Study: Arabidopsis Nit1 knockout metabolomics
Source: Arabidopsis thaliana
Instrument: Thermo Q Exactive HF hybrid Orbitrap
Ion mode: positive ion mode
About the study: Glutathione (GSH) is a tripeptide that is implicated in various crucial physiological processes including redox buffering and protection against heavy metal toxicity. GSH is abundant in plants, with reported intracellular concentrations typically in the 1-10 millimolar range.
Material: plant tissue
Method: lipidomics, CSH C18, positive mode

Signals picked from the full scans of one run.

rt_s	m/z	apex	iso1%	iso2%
240	465.2620	1.1e6	-	-
240	185.8682	1.1e6	-	-
240	143.1198	7.7e5	-	-
240	725.4762	7.7e5	-	-
240	185.8734	6.9e5	-	-
240	489.2621	6.1e5	-	-
240	447.2514	5.9e5	-	-
240	424.7940	5.6e6	60	-
241	366.3735	4.9e6	25	-
241	714.5159	1.2e6	43	23
241	212.6324	6.7e5	-	-
241	143.3727	6.1e5	-	-
241	429.3733	5.7e5	-	-
242	860.5574	4.9e6	48	22
242	764.0178	2.5e6	45	-
242	184.1197	1.5e6	-	-
242	341.3055	1.4e6	-	-
242	537.4158	1.1e6	-	-
242	184.1248	9.1e5	-	-
242	143.3691	7.4e5	-	-
242	450.4312	6.9e5	-	-
242	184.3706	6.3e5	-	-
242	577.2781	5.7e5	-	-
242	392.7784	4.9e6	51	-
242	772.5494	4.4e6	39	14
242	750.5074	3.8e6	40	-
242	942.6161	3.2e6	47	20
242	816.5404	9.7e5	-	-
242	769.5486	8.8e5	-	-
242	141.0006	3.8e6	-	-
242	859.5350	1.6e6	-	-
243	280.1628	5.3e6	11	-
243	599.5042	3.4e6	40	-
243	802.5965	9.7e5	51	-
243	159.0305	6.7e5	-	-
243	876.5613	4.1e6	47	-
243	855.5005	1.8e6	51	11
243	824.5425	8.5e5	45	-
243	947.5710	6.4e5	62	-
243	182.1276	6.1e5	-	-
244	806.5798	2.5e6	51	13
244	599.4682	2.3e6	45	-
244	781.5557	8.0e5	-	-
244	805.5587	6.9e5	-	-
244	437.4105	6.1e5	-	-
244	350.2546	6.1e5	-	-
244	205.0862	5.8e6	14	-
244	769.4873	5.6e6	50	-
244	820.5498	4.8e6	52	-
244	959.5715	2.6e6	44	18
244	160.0759	2.4e6	8	-
244	410.7784	1.6e6	54	-
244	236.1679	1.6e6	-	-
244	300.1450	1.1e6	-	-
244	156.1133	9.3e5	-	-
244	368.2352	8.9e5	-	-
244	622.4449	8.0e5	35	-
244	424.2979	8.0e5	-	-
244	818.5307	6.9e5	-	-
244	338.3422	6.4e5	-	-
244	881.5161	6.2e5	62	-
244	163.1330	1.7e6	-	-
244	214.0778	1.2e6	-	-
244	236.0742	8.0e5	-	-
245	780.4804	2.0e6	38	11
245	722.5345	1.8e6	35	-
245	752.5320	1.1e6	35	-
245	427.3941	9.4e5	28	-
245	832.5704	8.2e5	34	-
245	757.4876	8.0e5	-	-
245	816.5770	6.6e5	-	-
245	200.0740	6.5e5	-	-
245	478.3896	6.3e5	33	-
246	214.0804	1.4e6	-	-
246	761.4611	6.3e5	58	-
246	768.5638	4.0e6	49	12
246	324.2173	3.8e6	19	-
246	561.4522	3.0e6	41	-
246	476.4317	2.2e6	32	-
246	459.4050	1.2e6	28	-
246	597.4888	9.1e5	44	-
246	800.5809	8.2e5	39	-
246	187.0619	8.2e5	-	-
246	561.4882	6.5e5	47	-
246	311.2585	6.4e5	-	-
246	798.5660	5.6e5	56	-
247	806.5339	5.8e6	51	16
247	403.7706	5.7e6	52	-
247	792.5562	3.5e6	-	-
247	194.1542	1.7e6	18	-
247	695.4653	1.2e6	42	-
247	366.2642	9.6e5	34	-
247	838.5470	6.8e5	48	-
247	717.4477	1.5e6	39	14
247	301.1412	1.4e6	17	-
247	408.7734	6.5e5	51	-
248	436.3425	1.1e6	-	-
248	776.5208	3.3e6	48	-
248	750.5055	1.9e6	44	18
248	795.5032	1.6e6	44	18
248	724.4917	1.4e6	50	-
248	973.5874	8.0e5	44	-
248	909.5553	2.8e6	53	11
248	776.2327	2.4e6	67	55
248	968.6323	1.0e6	49	-
248	182.1276	8.0e5	-	-
248	893.5901	6.6e5	-	-
248	738.5300	6.5e5	-	-
249	521.4573	1.0e6	37	-
249	904.6001	5.0e6	50	12
249	812.5803	2.1e6	38	-
249	958.6458	6.6e5	56	-
249	563.4673	6.0e5	27	-
250	767.4852	4.9e6	50	-
250	790.5609	3.9e6	42	-
250	188.6314	2.1e6	-	-
250	188.6368	1.4e6	-	-
250	698.4757	1.2e6	50	-
250	214.1015	1.0e6	-	-
250	188.8821	9.5e5	-	-
250	439.3941	6.9e5	-	-
250	188.8875	6.5e5	-	-
250	670.4703	1.0e6	52	-
250	450.4309	7.8e5	-	-
250	190.6288	6.6e5	-	-
251	686.4760	3.1e6	40	9
251	352.3578	1.4e6	-	-
251	159.0113	6.6e5	-	-
251	143.3694	6.3e5	-	-
251	551.4257	5.5e5	-	-
251	774.5133	1.7e6	-	-
251	787.4770	1.7e6	-	-
251	772.5467	7.5e5	69	-
251	435.3602	7.2e5	-	-
251	545.4735	6.6e5	34	-
251	572.4763	6.4e5	-	-
251	810.5397	2.9e6	38	-
251	150.0269	1.8e6	-	-
251	340.3577	1.1e6	-	-
252	793.5594	4.3e6	-	-
252	749.5199	4.0e6	48	-
252	217.0889	8.8e5	-	-
252	447.3473	7.5e5	-	-
252	934.5689	6.0e5	-	-
252	191.6390	5.4e6	12	-
252	191.8840	4.1e6	-	-
252	307.2273	3.4e6	-	-
252	337.2741	3.3e6	27	-
252	191.8896	2.7e6	-	-
252	788.5460	1.5e6	56	-
252	599.5055	1.4e6	-	-
252	836.6267	1.3e6	68	-
252	731.5104	1.3e6	-	-
252	604.4931	1.0e6	-	-
252	146.8641	1.0e6	-	-
252	788.4788	8.5e5	-	-
252	808.5556	8.4e5	-	-
252	146.8677	7.0e5	-	-
252	538.3688	6.1e5	-	-
252	710.4755	6.1e5	-	-
252	798.5641	7.8e5	-	-
253	736.5141	3.1e6	22	-
253	547.4726	2.2e6	51	-
253	125.0000	7.0e5	-	-
253	195.8877	6.2e5	-	-
254	184.0735	3.2e6	-	-
254	439.3788	2.8e6	22	-
254	304.2141	1.4e6	-	-
254	792.3724	1.2e6	-	-
254	457.3893	6.1e5	-	-
255	257.2114	4.0e6	-	-
255	786.5817	1.6e6	-	-
255	780.1487	2.5e6	-	-
255	686.4771	4.4e6	38	-
255	961.5892	4.0e6	-	-
255	239.1536	2.0e6	-	-
255	232.1199	1.3e6	-	-
256	925.5313	1.6e6	-	-
256	597.4845	1.5e6	-	-
256	239.4046	1.4e6	-	-
256	239.1607	1.2e6	-	-
256	429.3732	4.7e6	37	-
256	451.3579	3.0e6	-	-
256	452.3611	1.9e6	-	-
256	216.0954	5.7e5	-	-
257	739.5109	2.3e6	-	-
257	596.4766	5.5e6	-	-
257	333.2428	2.9e6	-	-
257	786.4597	2.0e6	-	-
257	757.5246	2.9e6	-	-
257	153.3679	2.7e6	-	-
257	792.9645	2.2e6	-	-
257	954.6156	2.1e6	-	-
257	543.4055	1.6e6	-	-
258	862.6422	2.0e6	-	-
258	503.3739	1.5e6	-	-
258	153.6223	8.0e5	-	-
258	353.2690	6.6e5	-	-
258	337.2744	3.4e6	36	-
258	153.3718	2.1e6	-	-
258	261.2215	1.9e6	-	-
258	497.3112	1.7e6	-	-
258	153.6188	1.3e6	-	-
259	819.5718	4.0e6	-	-
259	630.5092	2.3e6	-	-
259	304.2093	2.1e6	-	-
259	417.3157	1.8e6	-	-
259	846.5890	6.0e5	-	-
259	143.3693	2.6e6	-	-
259	143.3729	1.8e6	-	-
259	159.0111	6.1e5	-	-
259	425.8018	5.1e6	49	-
259	767.4852	3.2e6	39	-
259	190.6287	3.0e6	-	-
259	190.6341	1.9e6	-	-
259	190.8797	1.2e6	-	-
259	311.2589	1.2e6	-	-
259	143.6204	9.3e5	-	-
260	556.4578	1.6e6	-	-
260	918.6150	1.5e6	50	-
260	790.5622	4.2e6	50	-
260	789.5402	7.7e5	-	-
260	832.6073	7.6e5	-	-
261	447.3475	7.9e5	-	-
261	857.5169	7.8e5	-	-
261	214.1018	1.1e6	-	-
261	143.8734	6.9e5	-	-
262	184.6289	2.2e6	-	-
262	597.4886	1.7e6	53	-
262	862.5726	5.8e5	-	-
262	184.6236	3.5e6	13	-
262	641.5150	2.4e6	42	16
262	774.5655	1.9e6	46	-
262	184.8744	1.6e6	-	-
262	184.8796	1.0e6	-	-
263	816.5172	4.3e6	51	19
263	752.5233	4.3e6	41	-
263	549.4886	9.1e5	-	-
263	716.5687	4.3e6	41	12
263	341.3056	1.9e6	20	-
263	925.5336	9.7e5	55	42
263	760.4876	2.5e6	-	-
263	944.6322	1.6e6	58	17
263	411.7865	1.2e6	56	-
263	702.5525	7.6e5	-	-
263	427.3788	6.0e5	-	-
264	822.5658	4.3e6	60	21
264	935.5722	2.1e6	54	21
264	930.6168	1.9e6	51	16
264	949.5884	1.2e6	59	22
264	759.5031	9.6e5	-	-
264	854.6285	6.3e5	40	-
264	601.4841	5.7e5	-	-
264	214.0804	1.2e6	-	-
264	214.1018	1.1e6	-	-
264	160.0231	5.9e5	-	-
265	205.0863	5.1e6	-	-
265	141.0006	3.7e6	-	-
265	785.5189	2.4e6	59	16
265	199.1889	1.8e6	-	-
265	163.1331	1.6e6	-	-
265	771.5026	1.0e6	54	-
265	236.0743	7.9e5	-	-
265	219.0479	5.8e5	-	-
265	905.5807	1.5e6	52	19
265	301.1412	1.4e6	-	-
265	911.5725	1.3e6	47	18
265	214.0779	1.3e6	-	-
265	281.1654	5.6e5	-	-
266	324.2174	3.7e6	21	-
266	782.4978	1.6e6	43	14
266	236.1680	1.5e6	-	-
266	436.3428	9.5e5	27	-
266	156.1134	8.0e5	-	-
266	214.1019	1.1e6	-	-
267	693.4481	8.0e5	38	-
267	700.4928	4.3e6	45	-
267	770.5802	2.5e6	45	13
267	563.4684	1.7e6	41	-
267	366.2644	9.4e5	24	-
267	300.1450	8.7e5	-	-
267	697.4819	7.3e5	53	-
267	916.6076	6.2e5	54	-
267	478.3901	5.9e5	35	-
268	762.5548	2.4e6	55	-
268	719.4631	1.0e6	46	7
268	767.5080	5.9e5	46	-
268	750.5301	1.6e6	42	-
268	561.4877	1.5e6	41	-
268	547.4730	7.8e5	35	-
268	187.0619	7.8e5	-	-
268	576.4684	7.1e5	31	-
268	395.3315	6.5e5	-	-
268	867.5275	6.2e5	49	-
268	736.5133	5.7e5	36	-
268	242.1210	5.6e5	-	-
269	531.4086	5.6e6	33	6
269	599.5045	8.5e5	-	-
269	975.6029	6.5e5	47	-
269	350.2548	5.5e5	-	-
269	872.6026	3.0e6	51	16
269	726.5077	1.7e6	49	-
269	214.0804	1.1e6	-	-
269	630.5108	9.7e5	43	-
269	612.5356	9.4e5	47	-
269	816.6515	7.5e5	63	-
270	906.6172	1.6e6	55	25
270	543.4931	1.3e6	41	-
270	970.6484	1.0e6	68	21
270	216.0951	8.1e5	-	-
270	200.0740	6.9e5	-	-
270	769.5007	5.2e6	45	-
270	424.7941	2.1e6	51	-
270	881.5233	7.3e5	79	-
270	206.0897	7.2e5	-	-
270	159.0306	6.6e5	-	-
271	397.3472	2.9e6	29	-
271	406.7941	8.5e5	53	-
271	191.1326	5.8e5	-	-
271	786.5045	2.6e6	56	13
271	444.4205	2.5e6	37	-
271	812.5814	1.7e6	49	7
271	429.3733	1.6e6	37	-
271	445.3682	1.4e6	39	-
271	409.3836	1.3e6	41	-
271	734.5810	8.7e5	41	-
271	561.5051	6.0e5	24	-
272	784.5560	3.4e6	60	-
272	806.5781	1.1e6	46	-
272	909.5001	5.6e5	-	-
272	688.4919	5.7e6	42	11
272	601.5198	5.5e6	52	12
272	878.5775	4.5e6	61	21
272	861.5508	2.3e6	47	-
272	937.5895	1.4e6	58	-
272	806.5356	1.2e6	-	-
272	718.5393	1.0e6	-	-
272	616.4945	7.0e5	52	-
272	774.5642	6.7e5	-	-
272	925.5315	5.7e5	-	-
273	563.4679	3.9e6	39	-
273	192.1424	9.2e5	-	-
273	307.2272	8.3e5	-	-
273	337.2741	3.8e6	23	-
273	571.4722	3.5e6	31	-
273	309.2428	3.0e6	-	-
273	192.1371	1.5e6	-	-
273	311.2586	1.2e6	-	-
273	192.3881	8.6e5	-	-
273	192.3932	6.0e5	-	-
274	750.8644	2.6e6	-	-
274	762.3101	2.3e6	-	-
274	767.8748	1.2e6	-	-
274	745.4840	1.2e6	-	-
274	756.9333	3.2e6	48	-
274	189.6420	2.1e6	-	-
274	756.1581	2.0e6	-	-
274	756.1977	1.2e6	-	-
275	184.0736	4.2e6	-	-
275	313.2740	5.8e6	-	-
275	782.4613	3.4e6	-	-
275	593.5054	2.8e6	-	-
275	233.1536	2.6e6	-	-
275	233.1609	1.6e6	-	-
275	233.4047	1.5e6	-	-
276	573.4879	3.5e6	48	-
276	125.0000	1.5e6	-	-
277	304.2116	1.9e6	-	-
277	782.9669	1.8e6	-	-
277	314.2777	1.2e6	-	-
277	195.8955	5.6e6	-	-
277	786.5303	5.2e6	51	-
277	688.4912	2.8e6	49	-
277	788.6253	1.9e6	-	-
277	589.5180	9.4e5	-	-
277	804.5525	3.4e6	54	-
278	937.5870	4.6e6	62	-
278	750.5641	2.0e6	66	-
278	891.5639	1.4e6	-	-
278	413.8017	3.1e6	45	-
278	963.6050	2.3e6	48	-
278	403.7709	7.7e5	-	-
279	806.5320	3.7e6	42	-
279	570.5102	3.6e6	48	-
279	618.5158	2.1e6	-	-
279	840.6139	8.3e5	-	-
279	339.2902	7.4e5	-	-
280	198.6469	4.4e6	-	-
280	198.8917	3.4e6	-	-
280	777.5549	2.9e6	67	-
280	198.8976	2.2e6	-	-
280	137.3695	1.7e6	-	-
280	677.6031	1.2e6	-	-
280	184.6289	1.1e6	-	-
280	137.3727	9.8e5	-	-
280	864.6568	9.6e5	-	-
280	153.8719	8.8e5	-	-
280	311.2589	7.4e5	-	-
280	184.6338	6.6e5	-	-
281	137.6204	5.6e5	-	-
